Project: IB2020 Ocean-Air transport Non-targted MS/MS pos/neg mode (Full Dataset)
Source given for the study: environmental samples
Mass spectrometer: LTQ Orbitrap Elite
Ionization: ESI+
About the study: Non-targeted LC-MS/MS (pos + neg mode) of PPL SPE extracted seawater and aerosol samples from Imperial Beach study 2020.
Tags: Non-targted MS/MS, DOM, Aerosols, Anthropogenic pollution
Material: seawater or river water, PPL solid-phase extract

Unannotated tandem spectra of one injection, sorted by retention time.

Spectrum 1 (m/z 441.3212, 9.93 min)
++++ (over 60%)	441.3229
++ (5 to 25%)	89.0588 121.0633 133.0842 165.0892
+ (up to 5%)	58.9318 61.0588 63.0199 66.9341 78.9536 115.0933 118.9356 132.9136 135.1145 143.9794 151.0273 199.1825 207.0050 207.9300 291.2302 311.1198

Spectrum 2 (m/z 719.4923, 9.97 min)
++++ (over 60%)	719.4886
+ (up to 5%)	677.4427

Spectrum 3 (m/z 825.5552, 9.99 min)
++++ (over 60%)	825.5508

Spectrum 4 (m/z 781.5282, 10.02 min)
++++ (over 60%)	781.5256

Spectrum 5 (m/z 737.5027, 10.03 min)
++++ (over 60%)	737.4996
+ (up to 5%)	737.6131

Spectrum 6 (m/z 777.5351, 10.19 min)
++++ (over 60%)	777.5311
+ (up to 5%)	391.1558

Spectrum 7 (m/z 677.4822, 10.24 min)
++++ (over 60%)	677.4788
+ (up to 5%)	677.6224

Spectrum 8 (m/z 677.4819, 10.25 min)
++++ (over 60%)	677.4791

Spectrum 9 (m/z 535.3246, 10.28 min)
++++ (over 60%)	535.3226

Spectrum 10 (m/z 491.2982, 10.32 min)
++++ (over 60%)	491.2967
++ (5 to 25%)	490.3681
+ (up to 5%)	490.2316 491.3601

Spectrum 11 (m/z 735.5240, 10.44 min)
++++ (over 60%)	735.5206
+ (up to 5%)	735.6318 735.6835

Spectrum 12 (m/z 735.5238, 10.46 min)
++++ (over 60%)	735.5208

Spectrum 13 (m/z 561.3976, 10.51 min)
++++ (over 60%)	561.3954
+++ (25 to 60%)	560.3756

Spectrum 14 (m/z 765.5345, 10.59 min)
++++ (over 60%)	765.5301
+ (up to 5%)	765.6481 765.7034

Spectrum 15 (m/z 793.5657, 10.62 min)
++++ (over 60%)	793.5623
+ (up to 5%)	793.6861 793.7456

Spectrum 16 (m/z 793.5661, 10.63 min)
++++ (over 60%)	793.5620
+ (up to 5%)	793.6871 793.7451

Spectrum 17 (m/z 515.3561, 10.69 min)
++++ (over 60%)	515.3538

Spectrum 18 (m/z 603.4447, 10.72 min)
++++ (over 60%)	603.4426

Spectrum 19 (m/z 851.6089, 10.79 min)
++++ (over 60%)	851.6039
+ (up to 5%)	851.7427 851.8075

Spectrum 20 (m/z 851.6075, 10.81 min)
++++ (over 60%)	851.6038
+ (up to 5%)	851.8074

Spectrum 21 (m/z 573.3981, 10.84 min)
++++ (over 60%)	573.3958

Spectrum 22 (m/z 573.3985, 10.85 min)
++++ (over 60%)	573.3952

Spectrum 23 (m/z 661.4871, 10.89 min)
++++ (over 60%)	661.4840

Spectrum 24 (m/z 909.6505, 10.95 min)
++++ (over 60%)	909.6462
+ (up to 5%)	909.7985 909.8721

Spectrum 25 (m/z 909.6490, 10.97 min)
++++ (over 60%)	909.6450
+ (up to 5%)	909.7961 909.8701

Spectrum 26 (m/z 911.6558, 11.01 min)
++++ (over 60%)	909.6461 911.6525

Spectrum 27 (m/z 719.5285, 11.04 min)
++++ (over 60%)	719.5263

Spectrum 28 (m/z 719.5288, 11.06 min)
++++ (over 60%)	719.5268

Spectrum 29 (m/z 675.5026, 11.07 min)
++++ (over 60%)	675.5000

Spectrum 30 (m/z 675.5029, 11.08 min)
++++ (over 60%)	675.4998

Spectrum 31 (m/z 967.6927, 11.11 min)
++++ (over 60%)	967.6860
+ (up to 5%)	967.8549 967.9322

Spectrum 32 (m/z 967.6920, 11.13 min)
++++ (over 60%)	967.6882
+ (up to 5%)	967.8563 967.9337

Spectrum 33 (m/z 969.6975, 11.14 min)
++++ (over 60%)	967.6874
+++ (25 to 60%)	969.6931

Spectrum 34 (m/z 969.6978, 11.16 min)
++++ (over 60%)	967.6875
+++ (25 to 60%)	969.6934

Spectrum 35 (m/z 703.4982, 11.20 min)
++++ (over 60%)	703.4941
+ (up to 5%)	703.6469

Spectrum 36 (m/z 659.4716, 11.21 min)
++++ (over 60%)	659.4694

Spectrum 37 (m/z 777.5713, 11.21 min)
++++ (over 60%)	777.5678
+ (up to 5%)	777.6901 777.7443

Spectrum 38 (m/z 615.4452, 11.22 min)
++++ (over 60%)	615.4429
+ (up to 5%)	615.5674

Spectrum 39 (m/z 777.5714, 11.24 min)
++++ (over 60%)	777.5677
+ (up to 5%)	777.6897 777.7438

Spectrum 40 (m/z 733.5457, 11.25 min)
++++ (over 60%)	733.5416
+ (up to 5%)	733.6567 733.7034

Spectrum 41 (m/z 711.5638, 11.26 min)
++++ (over 60%)	311.2951
+++ (25 to 60%)	164.0080 509.8159 696.2858

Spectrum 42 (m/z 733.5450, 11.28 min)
++++ (over 60%)	733.5414
+ (up to 5%)	733.6555 733.7035

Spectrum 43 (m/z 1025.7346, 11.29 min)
++++ (over 60%)	1025.7294
+ (up to 5%)	1025.9124 1025.9962

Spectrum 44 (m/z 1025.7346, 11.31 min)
++++ (over 60%)	1025.7294
+ (up to 5%)	1025.9161 1025.9968

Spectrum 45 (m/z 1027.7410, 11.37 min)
++++ (over 60%)	1025.7291
+++ (25 to 60%)	1027.7347
+ (up to 5%)	1025.9121

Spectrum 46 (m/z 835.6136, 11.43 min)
++++ (over 60%)	835.6082
+ (up to 5%)	57.9745 58.0520 62.0822 65.9778 94.0617 99.9867 111.1253 136.9764 145.8286 153.9886 189.1205 199.0576 215.8409 324.3306 520.2706 533.3442 542.0499 659.8814 704.4008 725.6558 736.9713

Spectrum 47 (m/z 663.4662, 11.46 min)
++++ (over 60%)	663.4636
+ (up to 5%)	662.4684 663.5588

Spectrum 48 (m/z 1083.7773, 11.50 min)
++++ (over 60%)	1083.7706
+ (up to 5%)	968.4913

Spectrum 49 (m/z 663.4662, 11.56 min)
++++ (over 60%)	663.4637
+ (up to 5%)	663.6028

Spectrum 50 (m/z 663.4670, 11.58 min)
++++ (over 60%)	663.4634

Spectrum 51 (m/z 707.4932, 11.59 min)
++++ (over 60%)	707.4888

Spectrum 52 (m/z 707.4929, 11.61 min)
++++ (over 60%)	707.4896

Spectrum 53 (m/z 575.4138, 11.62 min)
++++ (over 60%)	575.4111
+ (up to 5%)	425.2651

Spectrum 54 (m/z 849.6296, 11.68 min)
++++ (over 60%)	849.6241
+ (up to 5%)	68.9178 95.9568 214.7476 302.0824 357.4143 486.0595 668.4563 694.5596 754.5258

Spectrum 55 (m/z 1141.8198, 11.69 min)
++++ (over 60%)	1141.8114
+ (up to 5%)	72.8764 90.0839 108.8944 219.0660 307.1566 384.1649 395.2456 408.8578 412.3250 438.0649 460.4869 524.5146 563.1049 725.2861 842.6161 852.2770

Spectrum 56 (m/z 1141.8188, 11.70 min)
++++ (over 60%)	1141.8109
+ (up to 5%)	58.9207 63.0825 95.8708 108.8809 141.8383 182.9259 196.0228 215.7809 244.0916 320.2389 327.8922 338.2823 500.5420 551.1059 560.0636 560.7963 561.8079 707.4713 944.8147

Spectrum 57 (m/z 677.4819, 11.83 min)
++++ (over 60%)	677.4788
+ (up to 5%)	677.5778 677.6227

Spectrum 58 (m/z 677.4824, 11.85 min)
++++ (over 60%)	677.4786

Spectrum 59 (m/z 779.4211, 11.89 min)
++++ (over 60%)	779.4180
+ (up to 5%)	71.0842 85.0373 91.8696 103.9223 129.0612 158.1241 181.1581 199.2170 213.1103 503.2096 508.9181 531.9353 567.0259 577.0236 600.9395 659.4609 660.4699 661.4836 704.4830 704.5958

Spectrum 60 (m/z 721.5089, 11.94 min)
++++ (over 60%)	721.5048
